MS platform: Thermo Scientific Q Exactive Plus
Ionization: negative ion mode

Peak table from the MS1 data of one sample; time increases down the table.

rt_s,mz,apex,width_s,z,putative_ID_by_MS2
38,158.9785,4.2e6,2,1,
39,159.9793,1.2e6,3,1,
39,130.9837,1.1e6,3,1,
40,174.9562,4.4e6,3,1,
40,272.9591,3.4e6,3,1,
40,288.9366,1.6e6,3,1,
41,274.1411,1.0e6,3,-,
42,154.0623,1.0e7,4,1,
42,145.0983,8.8e6,3,1,
42,239.1151,6.2e6,2,-,
42,307.1512,1.2e6,3,-,C12H23N2O7-
42,233.1508,1.1e6,2,-,
42,229.0597,4.3e6,3,-,
42,396.9825,1.3e6,3,-,
42,313.0213,9.9e5,2,-,
43,96.9601,2.2e7,3,-,
43,302.8388,3.7e6,2,-,
43,180.9216,2.5e6,2,-,
43,238.0237,1.9e6,3,-,
44,128.9595,7.4e7,2,1,
44,296.8823,3.1e7,3,-,
44,380.8437,2.6e7,3,1,
44,464.8049,1.6e7,3,1,
44,212.9210,9.9e6,3,-,
44,112.9856,8.7e6,4,1,
44,298.8803,6.6e6,3,-,
44,364.8697,6.3e6,3,-,
44,280.9084,5.8e6,3,-,
44,196.9470,2.1e6,3,-,
45,96.9695,1.7e7,4,-,
45,180.9311,7.6e6,2,-,
46,104.0353,1.3e7,2,-,
46,131.0463,2.9e6,2,-,
46,132.0302,1.0e8,3,1,C4H6NO4-
46,174.0885,2.8e7,3,1,
46,124.0074,1.8e7,3,1,
46,131.0826,1.8e7,3,1,
46,145.0619,1.3e7,3,-,
46,88.0404,8.3e6,2,-,
46,194.9466,7.3e6,4,-,
46,210.0652,6.1e6,2,-,
46,232.9025,5.9e6,3,-,
46,272.0655,5.1e6,3,-,
46,176.9361,3.5e6,4,-,
46,230.0072,2.3e6,2,-,
46,293.0993,1.9e6,2,-,
46,259.9402,1.9e6,2,-,
46,205.9628,1.7e6,2,-,
46,317.0395,1.3e6,2,-,
46,115.0037,1.3e6,2,-,
46,221.9843,1.2e6,2,-,
46,189.0518,1.1e6,3,-,
47,146.0459,1.1e8,3,1,C5H8NO4-
47,215.0330,1.1e8,3,1,
47,110.9853,2.1e7,4,-,
47,128.0354,8.5e6,3,-,
47,102.0561,7.9e6,3,-,
47,108.9019,5.1e6,3,-,
47,88.9881,4.8e6,4,-,
47,281.9788,4.2e6,3,-,
47,170.9023,4.0e6,3,-,
47,174.0775,3.8e6,3,-,
47,244.0229,3.4e6,3,-,C5H11NO8P-
47,219.9786,3.2e6,2,-,
47,110.8989,2.9e6,3,-,
47,208.9624,2.8e6,3,-,
47,176.0566,2.1e6,3,-,
47,132.9463,2.1e6,3,-,
47,246.9182,1.9e6,3,-,
47,326.1096,1.9e6,2,-,
47,286.0811,1.8e6,2,-,
47,227.1153,1.7e6,2,-,
47,172.8993,1.6e6,3,-,
47,184.9180,1.5e6,2,-,
47,243.0182,1.5e6,5,-,
47,318.1309,1.4e6,5,1,
47,229.0486,1.4e6,2,-,
47,248.0212,1.2e6,3,-,
47,221.9758,1.2e6,2,-,
47,247.0591,1.2e6,2,-,
47,233.0782,1.1e6,4,-,
47,379.9558,1.1e6,3,-,
47,259.0131,1.1e6,4,-,
48,165.0406,4.8e7,2,1,C5H9O6-
48,225.0618,7.6e6,4,1,
48,277.0332,7.5e6,3,1,
48,195.0512,6.1e6,4,-,
48,291.0490,4.7e6,3,-,C7H16O10P-
48,124.9915,2.2e6,3,-,
48,377.0858,2.1e6,3,-,
48,203.0677,1.8e6,6,-,
48,274.1049,1.2e6,4,-,
48,209.0305,1.2e6,3,-,
48,245.0436,1.1e6,3,-,
48,239.0776,1.1e6,5,-,
48,227.0234,1.0e6,3,-,
49,139.0071,3.9e7,3,1,
49,256.0596,2.6e7,3,1,
49,223.0462,1.5e7,3,1,C7H11O8-
49,179.0563,1.3e7,5,1,
49,308.0990,9.7e6,3,1,C11H18NO9-
49,351.0572,6.7e6,3,1,C12H15O12-
49,193.0355,6.0e6,5,1,
49,185.0224,2.8e6,3,-,
49,386.1307,2.6e6,2,-,
49,418.1121,2.6e6,4,1,
49,247.0939,1.9e6,4,-,C9H15N2O6-
49,360.0973,1.8e6,2,-,
49,283.0785,1.2e7,3,-,
49,191.0563,1.1e7,2,1,Quinic acid; C7H12O6 [M-H]-
49,152.9864,1.1e7,3,-,
49,135.0301,7.0e6,3,-,C4H7O5-
49,266.0885,5.2e6,3,1,C9H16NO8-
49,140.9865,4.3e6,3,-,
49,318.0597,3.1e6,3,-,C8H17NO10P-
49,412.1465,2.4e6,2,-,
49,428.1412,2.3e6,3,-,
49,230.0672,2.2e6,4,-,
49,220.0829,2.0e6,4,-,
49,217.0832,2.0e6,3,-,
49,172.0618,1.3e6,4,-,
49,356.1203,1.2e6,5,-,
49,118.9986,1.1e6,3,-,
49,367.1363,1.0e6,5,-,
49,242.0521,1.0e6,5,-,
50,149.0456,1.6e7,3,1,
50,369.1041,1.1e7,4,1,C13H21O12-
50,262.0571,6.4e6,4,1,C9H12NO8-
50,163.0250,5.7e6,2,-,
50,359.0754,4.9e6,3,1,
50,209.0669,3.7e6,3,-,C7H13O7-
50,119.0350,2.2e6,8,-,
50,275.0888,1.7e6,3,-,
50,421.0762,1.6e6,3,-,
50,323.0986,1.6e6,4,-,
50,139.0514,1.5e6,3,-,
50,237.0618,1.2e6,4,-,
50,184.0730,1.1e6,3,-,
50,458.0613,1.1e6,4,-,
51,202.0723,6.1e7,3,1,C8H12NO5-
51,133.0143,4.9e7,4,-,C4H5O5-
51,174.0409,3.1e7,3,1,
51,191.0199,1.7e7,3,1,Citric acid; C6H8O7 [M-H]-
51,147.0300,1.2e7,3,1,
51,445.1564,9.7e6,2,1,C16H29O14-
51,290.0884,8.5e6,2,1,C11H16NO8-
51,303.0836,4.9e6,2,-,C11H15N2O8-
51,353.0728,4.0e6,3,-,C12H17O12-
51,180.0668,3.9e6,2,1,
51,177.0406,3.6e6,6,-,
51,115.0037,3.3e6,3,-,
51,151.0262,2.5e6,2,-,
51,205.0355,2.4e6,3,-,C7H9O7-
51,145.0143,2.3e6,3,-,
51,129.0194,1.9e6,3,-,
51,295.0672,1.9e6,3,-,
51,193.0719,1.9e6,3,-,
51,245.1145,1.8e6,2,-,C10H17N2O5-
51,148.0439,1.7e6,2,-,
51,111.0200,1.5e6,5,-,
51,300.0492,1.4e6,5,-,
51,207.0512,1.4e6,4,-,
51,216.0515,1.3e6,4,-,
51,260.0236,1.3e6,2,-,
51,317.0993,1.2e6,2,-,
51,265.0568,1.2e6,2,-,
51,101.0244,1.2e6,12,-,
51,273.1459,1.1e6,2,-,
51,171.0413,1.1e6,4,-,
51,130.0510,1.1e6,3,-,
51,116.0717,1.1e6,2,-,
51,218.0672,1.0e6,4,-,
51,243.0624,1.0e6,3,-,
51,201.0407,1.0e6,2,-,
51,319.1148,9.8e5,4,-,
52,188.0566,1.2e7,3,-,N-acetyl-dl-glutamic acid; C7H11NO5 [M-H]-
52,103.0037,1.2e7,5,-,
52,160.0616,1.2e6,8,-,
52,186.0410,1.1e6,4,-,
52,424.1463,1.0e6,4,-,C16H26NO12-
52,189.0407,1.0e6,5,-,
54,175.0250,9.4e6,5,1,
54,338.1183,7.0e6,4,1,
54,89.0245,4.3e6,6,1,
54,133.0507,2.3e6,6,1,
54,157.0144,1.8e6,5,-,
55,161.0457,2.1e6,9,1,
55,382.1082,1.7e6,5,1,C16H20N3O6S-
55,128.9597,1.4e6,15,-,
56,117.0194,5.0e6,6,1,
56,115.0037,3.2e6,6,1,
56,130.0874,1.3e6,7,-,
56,112.9856,1.0e6,9,-,
61,164.0718,1.2e6,5,-,C9H11NO2 [M-H]-
64,146.0460,1.1e6,4,-,C5H8NO4-
69,96.9603,1.0e6,3,-,
73,88.9881,1.2e6,3,-,
74,133.0143,3.1e6,5,1,
75,88.9881,1.5e6,5,-,
76,202.0722,7.3e7,2,1,
